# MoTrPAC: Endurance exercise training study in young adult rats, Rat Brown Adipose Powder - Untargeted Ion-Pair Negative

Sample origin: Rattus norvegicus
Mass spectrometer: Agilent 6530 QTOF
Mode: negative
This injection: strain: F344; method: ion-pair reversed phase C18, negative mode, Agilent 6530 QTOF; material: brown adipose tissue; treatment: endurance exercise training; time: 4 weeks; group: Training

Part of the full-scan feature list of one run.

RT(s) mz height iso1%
425 387.025 5.4e3 -
425 276.942 4.9e3 -
425 282.958 4.5e3 -
425 416.981 4.3e3 -
425 514.984 3.2e3 -
426 305.023 6.7e3 -
426 358.947 5.5e3 -
426 219.978 3.7e3 -
426 440.962 3.4e3 -
426 400.977 3.2e3 -
426 99.926 3.1e3 -
426 598.956 2.8e3 -
426 347.013 2.7e3 -
426 469.028 2.6e3 -
426 301.977 2.4e3 -
426 425.975 2.2e3 -
426 236.948 2.1e3 -
427 505.000 9.3e3 16
427 398.983 6.2e3 -
427 480.985 5.4e3 -
427 356.994 3.9e3 -
427 516.955 3.7e3 44
427 243.028 3.6e3 -
427 556.971 3.5e3 -
427 346.297 3.4e3 -
427 587.003 3.3e3 -
427 522.967 3.2e3 -
427 456.996 2.9e3 -
427 580.985 2.9e3 -
427 311.015 2.7e3 -
427 223.020 2.6e3 -
427 429.014 2.6e3 -
427 258.991 2.4e3 -
427 622.973 2.4e3 -
427 507.979 2.2e3 -
427 313.990 2.1e3 -
428 340.995 8.8e3 11
428 498.984 5.7e3 -
428 316.979 5.0e3 -
428 143.992 4.3e3 -
428 434.950 3.3e3 -
428 131.945 2.6e3 -
428 540.976 2.4e3 -
429 119.947 4.2e3 -
429 392.965 3.8e3 -
429 347.103 2.5e3 -
430 229.012 5.6e3 -
430 1086.137 4.6e3 49
430 178.018 4.4e3 -
430 319.043 3.8e3 -
430 645.042 3.7e3 -
430 906.136 3.3e3 -
430 856.098 2.9e3 46
430 620.053 2.7e3 -
430 800.024 2.3e3 -
431 892.121 8.3e3 32
431 726.099 7.2e3 -
431 638.024 6.5e3 -
431 969.185 4.6e3 43
431 578.026 3.6e3 -
431 774.099 3.6e3 -
431 963.154 3.0e3 32
431 960.591 2.8e3 58
432 559.028 4.0e3 -
432 468.129 3.8e3 29
432 408.012 3.6e3 -
432 943.623 2.1e3 -
433 356.059 5.6e3 -
433 99.118 2.9e3 -
433 60.320 2.2e3 -
433 60.267 2.2e3 -
435 1012.631 9.0e3 79
435 982.151 3.9e3 54
435 951.605 3.2e3 31
435 681.075 3.0e3 -
435 196.029 2.2e3 -
436 720.053 1.1e4 29
436 1015.639 9.0e3 88
436 698.079 7.9e3 27
436 576.031 7.6e3 23
436 954.615 5.3e3 92
436 673.093 5.2e3 49
436 603.049 4.3e3 -
436 962.596 3.6e3 45
436 802.032 3.6e3 -
436 820.092 3.5e3 38
436 1064.629 3.3e3 96
436 766.088 2.8e3 -
436 718.022 2.7e3 43
436 655.996 2.6e3 -
436 727.102 2.4e3 -
436 730.088 2.3e3 -
436 551.046 2.2e3 -
437 782.060 9.3e3 -
437 726.043 3.8e3 -
437 1023.622 3.4e3 78
437 804.043 3.3e3 -
437 842.072 2.6e3 -
437 826.108 2.3e3 -
437 965.605 2.3e3 69
438 119.948 4.1e3 -
438 1108.118 2.2e3 -
439 236.972 7.1e3 -
439 1029.116 3.1e3 -
439 1105.108 2.1e3 53
440 328.059 3.6e3 -
440 1127.089 2.8e3 -
440 1023.102 2.7e3 -
441 407.023 1.0e4 -
441 645.096 8.4e3 26
441 219.978 7.0e3 -
441 143.992 6.5e3 -
441 385.040 4.6e3 -
441 344.028 4.6e3 -
441 420.018 4.0e3 -
441 508.030 3.4e3 -
441 383.985 3.4e3 -
441 667.079 3.1e3 -
441 301.980 2.9e3 -
441 480.033 2.7e3 -
441 222.953 2.5e3 -
441 319.954 2.4e3 -
441 491.998 2.2e3 -
441 526.972 2.1e3 -
442 404.047 1.0e4 20
442 426.029 6.1e3 -
442 421.970 5.3e3 -
442 502.016 3.7e3 -
442 429.009 3.4e3 -
442 442.002 2.7e3 -
442 511.013 2.7e3 -
442 343.969 2.5e3 -
443 522.968 4.2e3 -
443 465.987 2.3e3 -
444 316.980 6.2e3 -
444 358.948 5.0e3 -
444 476.965 2.4e3 -
445 505.001 9.9e3 21
445 480.986 7.6e3 22
445 516.956 5.0e3 -
445 425.973 4.3e3 -
445 223.021 3.5e3 -
445 282.959 3.5e3 -
445 540.971 2.9e3 -
445 258.992 2.7e3 -
445 518.952 2.5e3 -
445 173.014 2.4e3 -
445 622.974 2.3e3 -
445 520.983 2.1e3 -
446 400.981 4.5e3 -
446 598.959 3.9e3 -
446 237.951 3.2e3 -
446 562.984 2.7e3 -
447 498.985 7.5e3 -
447 1062.018 5.4e3 -
447 434.952 3.8e3 35
447 176.988 3.2e3 -
447 117.930 2.6e3 -
447 119.036 2.5e3 -
447 1008.010 2.3e3 -
447 532.992 2.1e3 -
447 558.959 2.1e3 -
448 171.988 4.1e3 -
448 169.013 3.4e3 -
448 99.927 3.1e3 -
448 600.955 2.4e3 -
449 508.973 2.1e3 -
450 548.996 3.3e3 -
451 187.982 7.2e3 -
451 113.023 4.9e3 -
451 425.001 4.6e3 -
451 474.969 4.5e3 -
451 342.997 3.9e3 -
451 115.997 3.3e3 -
451 185.008 3.2e3 -
451 349.013 2.9e3 -
451 1024.006 2.9e3 -
451 524.975 2.6e3 -
451 271.012 2.6e3 -
451 510.976 2.5e3 -
451 452.987 2.1e3 -
452 103.005 7.7e3 -
452 189.009 5.1e3 -
452 464.998 4.0e3 -
452 313.990 4.0e3 27
452 85.028 3.6e3 -
452 437.004 3.3e3 -
452 459.028 3.0e3 -
452 157.013 3.0e3 -
452 160.963 2.7e3 -
452 213.002 2.5e3 -
452 103.041 2.2e3 -
452 161.014 2.2e3 -
453 355.006 8.8e3 -
453 87.010 8.1e3 -
453 432.114 4.5e3 -
453 339.008 3.5e3 -
453 244.999 3.0e3 -
453 413.084 3.0e3 -
453 439.982 2.9e3 -
453 444.972 2.6e3 -
453 348.971 2.6e3 -
453 580.130 2.4e3 -
454 320.094 4.6e3 -
454 393.018 4.4e3 -
454 435.084 3.0e3 -
454 572.991 2.6e3 -
454 342.076 2.4e3 -
455 311.016 8.8e3 -
455 394.962 2.2e3 -
456 490.991 3.5e3 -
456 497.003 3.4e3 -
456 236.948 2.7e3 -
456 340.120 2.2e3 -
457 176.989 4.0e3 -
457 334.979 2.7e3 -
457 199.023 2.7e3 -
457 221.031 2.4e3 -
458 215.185 3.0e3 -
458 292.990 2.8e3 -
458 628.991 2.6e3 -
458 215.922 2.5e3 -
458 286.973 2.1e3 -
459 132.925 9.7e3 -
459 387.027 8.7e3 -
459 374.993 7.4e3 -
459 100.935 5.0e3 -
459 358.949 4.4e3 -
459 318.981 2.8e3 -
459 438.990 2.7e3 -
459 558.954 2.5e3 -
459 662.989 2.5e3 -
459 518.955 2.5e3 -
459 363.007 2.4e3 -
459 640.946 2.2e3 -
459 483.964 2.2e3 -
460 372.172 4.8e3 25
460 440.966 4.8e3 -
460 482.987 3.5e3 -
460 538.999 3.2e3 -
460 545.014 3.0e3 -
460 622.975 2.9e3 -
460 261.030 2.6e3 -
460 465.988 2.5e3 -
460 185.044 2.3e3 -
460 188.018 2.1e3 -
461 398.983 8.4e3 -
461 480.986 7.6e3 -
461 456.995 5.0e3 22
461 276.943 4.4e3 -
461 400.980 3.8e3 -
461 556.972 3.4e3 -
461 376.120 3.2e3 -
461 562.985 3.0e3 -
461 536.177 2.7e3 -
461 436.947 2.1e3 -
462 306.050 6.6e3 -
462 587.004 6.3e3 -
462 416.982 4.5e3 -
462 469.029 3.8e3 -
462 540.974 3.3e3 -
462 343.970 3.1e3 -
462 564.996 2.9e3 -
462 299.160 2.7e3 -
462 382.986 2.4e3 -
462 558.963 2.3e3 -
462 680.962 2.2e3 -
463 305.025 1.0e4 -
463 454.175 5.5e3 -
463 115.921 5.1e3 -
463 482.995 4.7e3 -
463 347.012 4.6e3 -
463 223.021 4.4e3 -
463 390.144 3.8e3 -
463 383.985 3.4e3 -
463 507.977 3.1e3 -
463 464.991 3.1e3 -
463 511.018 2.9e3 -
463 119.948 2.7e3 -
463 472.147 2.6e3 -
463 300.010 2.4e3 -
463 390.001 2.3e3 -
463 343.033 2.3e3 -
463 310.203 2.1e3 -
464 463.013 9.7e3 21
464 407.019 6.1e3 -
464 296.185 5.8e3 16
464 580.987 4.8e3 44
464 489.023 3.6e3 -
464 378.103 3.4e3 -
464 378.188 2.9e3 -
464 546.989 2.7e3 -
464 484.988 2.7e3 -
464 444.972 2.5e3 -
464 511.228 2.4e3 -
464 673.017 2.3e3 -
464 494.200 2.2e3 -
465 409.994 4.3e3 -
465 425.974 3.8e3 -
465 301.982 3.4e3 -
465 501.960 2.5e3 -
465 445.011 2.2e3 -
465 201.026 2.1e3 -
466 143.992 8.5e3 -
467 259.023 7.7e3 -
467 237.953 2.8e3 -
467 364.962 2.4e3 -
468 344.000 3.8e3 -
468 200.956 3.5e3 -
469 253.969 6.3e3 -
469 360.972 4.7e3 -
470 96.970 6.8e3 -
470 168.992 5.4e3 -
470 338.989 2.7e3 -
470 279.917 2.5e3 -
470 222.953 2.3e3 -
470 250.995 2.3e3 -
473 515.009 1.1e4 18
473 861.027 5.2e3 25
473 511.037 4.9e3 26
473 599.987 3.1e3 -
474 427.015 1.1e4 15
474 839.042 1.0e4 18
474 429.989 8.9e3 18
474 503.000 7.2e3 26
474 438.971 6.1e3 -
474 691.029 4.7e3 28
474 481.017 4.2e3 -
474 505.976 4.1e3 -
474 1163.081 3.9e3 48
474 280.023 3.9e3 -
474 1185.059 3.8e3 -
474 1031.029 3.8e3 41
474 211.002 3.7e3 -
474 583.059 3.5e3 -
474 449.057 3.4e3 -
474 509.017 3.3e3 -
474 511.993 2.9e3 -
474 442.986 2.8e3 -
474 520.974 2.7e3 -
474 706.995 2.5e3 -
474 443.944 2.3e3 -
474 523.950 2.2e3 -
474 768.972 2.2e3 -
474 946.006 2.1e3 -
475 423.971 9.8e3 -
475 492.985 9.2e3 -
475 386.025 7.7e3 -
475 486.968 6.6e3 18
475 1009.050 6.1e3 46
475 748.008 5.9e3 27
475 769.990 4.0e3 -
475 1100.044 3.9e3 41
475 767.023 3.7e3 -
475 441.946 3.6e3 -
475 524.984 3.5e3 -
475 1094.028 3.4e3 44
475 508.951 3.0e3 -
475 483.994 3.0e3 -
475 789.004 3.0e3 19
475 745.033 2.3e3 -
475 526.923 2.2e3 -
476 78.960 4.5e3 -
476 302.004 3.9e3 -
476 832.984 3.0e3 38
476 527.962 2.5e3 -
477 571.945 2.1e3 -
480 219.963 3.8e3 -
480 708.019 3.8e3 33
480 1019.051 3.3e3 -
480 983.926 3.0e3 -
480 1056.041 2.9e3 48
480 1041.032 2.2e3 -
481 368.996 7.0e3 18
481 1065.042 5.4e3 -
481 1034.061 5.2e3 32
481 447.952 3.8e3 -
481 298.985 3.6e3 -
481 376.093 3.1e3 -
481 754.009 2.8e3 37
481 1049.070 2.7e3 59
481 517.000 2.7e3 -
481 795.975 2.1e3 -
482 717.018 1.0e4 28
482 1043.060 8.6e3 46
482 1102.031 7.0e3 -
482 446.934 6.6e3 -
482 444.982 5.0e3 -
482 234.959 3.6e3 -
482 763.007 2.6e3 -
482 453.968 2.4e3 -
482 468.979 2.2e3 -
482 434.040 2.2e3 -
482 817.992 2.1e3 -
482 1087.022 2.1e3 -
483 816.999 8.3e3 -
483 979.947 7.2e3 40
483 832.009 6.8e3 -
483 1111.059 6.5e3 -
483 810.983 5.9e3 32
